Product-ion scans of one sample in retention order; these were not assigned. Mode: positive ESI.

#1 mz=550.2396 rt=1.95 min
+++ > 50 %: 369.152; 494.198; 532.171
++ 10–50 %: 163.977; 331.281; 433.281; 505.609; 533.114
+ ≤ 10 %: 120.157; 152.054; 197.174; 221.116; 245.059; 292.257; 312.128; 313.194; 375.087; 386.173; 388.453; 423.438; 441.275; 455.268; 465.067; 480.985; 483.276; 487.967; 492.962; 497.349; 506.227; 506.880; 518.360; 520.297; 521.209; 523.797; 533.756; 545.353

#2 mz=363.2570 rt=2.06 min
+++ > 50 %: 247.045; 316.327; 345.247
++ 10–50 %: 99.111; 149.030; 265.284; 303.258; 346.141; 347.285
+ ≤ 10 %: 167.112; 195.112; 206.233; 222.191; 229.207; 239.259; 248.107; 274.108; 276.302; 278.878; 286.993; 289.171; 291.161; 307.020; 308.157; 310.275; 317.350; 318.176; 327.284; 331.201; 332.268; 335.207

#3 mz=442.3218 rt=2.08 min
+++ > 50 %: 341.141
++ 10–50 %: 379.228; 397.232; 424.361; 425.315
+ ≤ 10 %: 285.053; 290.886; 361.138; 386.371; 396.095; 398.388; 406.274; 411.367; 414.179; 420.127

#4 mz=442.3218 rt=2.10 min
+++ > 50 %: 341.192
++ 10–50 %: 379.328; 397.287; 424.215; 425.322
+ ≤ 10 %: 285.207; 308.269; 323.203; 337.306; 357.303; 387.045; 397.988; 398.840; 411.388; 420.476; 433.903

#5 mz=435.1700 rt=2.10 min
+++ > 50 %: 183.043; 229.005
++ 10–50 %: 98.985; 165.033; 379.111; 435.174
+ ≤ 10 %: 117.011; 147.022; 210.953; 417.163

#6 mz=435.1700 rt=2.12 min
+++ > 50 %: 228.914; 379.064
++ 10–50 %: 322.900
+ ≤ 10 %: 165.104; 183.044; 210.973; 320.937; 321.960; 324.957; 380.063; 416.184; 417.253; 418.181

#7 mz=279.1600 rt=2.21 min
+++ > 50 %: 205.014; 261.224
++ 10–50 %: 149.014; 151.148; 166.995; 195.163; 209.092; 219.183; 223.062; 233.209; 243.221
+ ≤ 10 %: 57.064; 99.134; 121.068; 135.031; 137.121; 139.073; 141.124; 145.155; 147.109; 165.133; 169.089; 177.142; 181.107; 193.129; 197.234; 201.040; 203.201; 204.006; 221.149; 234.207; 237.301; 244.170; 247.141; 252.121; 270.290

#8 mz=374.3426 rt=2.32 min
+++ > 50 %: 311.241; 329.209; 357.151
++ 10–50 %: 151.124; 255.253; 301.153; 311.848; 314.193; 315.113; 319.118; 328.224; 331.292; 332.978; 336.239; 339.168; 343.244; 346.208; 356.123; 358.148
+ ≤ 10 %: 123.077; 141.081; 156.117; 175.190; 195.040; 197.171; 213.137; 253.314; 265.013; 270.196; 271.256; 285.137; 288.136; 289.098; 294.278; 338.134; 354.307

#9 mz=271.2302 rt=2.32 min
+++ > 50 %: 98.976; 153.129; 217.146; 231.924
++ 10–50 %: 90.972; 109.103; 135.117; 136.116; 168.008; 199.135; 201.002; 217.193; 217.790; 229.162; 230.139; 253.162

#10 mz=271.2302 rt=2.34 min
+++ > 50 %: 253.121
++ 10–50 %: 199.178; 235.233; 239.187; 243.190
+ ≤ 10 %: 131.113; 137.114; 155.018; 159.019; 161.137; 167.205; 181.203; 187.182; 190.120; 197.132; 201.131; 211.097; 217.200; 225.178; 226.095; 227.106; 240.245; 254.211; 255.282

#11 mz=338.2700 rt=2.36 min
+++ > 50 %: 320.265; 321.201; 338.272
++ 10–50 %: 234.061; 282.020; 284.266; 293.154; 303.199; 306.363; 329.100
+ ≤ 10 %: 150.095; 173.159; 209.095; 210.066; 211.187; 218.995; 236.265; 240.193; 248.138; 249.301; 250.250; 252.187; 259.213; 263.035; 265.095; 266.165; 266.978; 275.103; 277.159; 280.051; 290.333; 294.294; 297.174; 308.351

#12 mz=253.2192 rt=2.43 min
+++ > 50 %: 235.152
++ 10–50 %: 174.979; 217.159; 236.266
+ ≤ 10 %: 97.893; 99.111; 111.130; 113.063; 123.018; 125.163; 127.063; 133.112; 137.089; 141.163; 153.091; 154.967; 157.177; 161.118; 165.189; 169.160; 176.946; 179.167; 181.026; 193.081; 195.076; 197.115; 211.104; 218.158; 221.213; 225.092

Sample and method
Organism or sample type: Mus musculus
Mass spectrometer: LTQ Orbitrap Velos
Preparation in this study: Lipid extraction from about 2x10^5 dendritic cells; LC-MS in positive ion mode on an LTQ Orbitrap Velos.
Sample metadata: method: lipidomics, positive mode, LTQ Orbitrap Velos; treatment: mock inoculum; time: 12 h; material: dendritic cells
Title: Mouse dendritic cell lipidome response to wild-type West Nile virus (WNV-NY)
Accession: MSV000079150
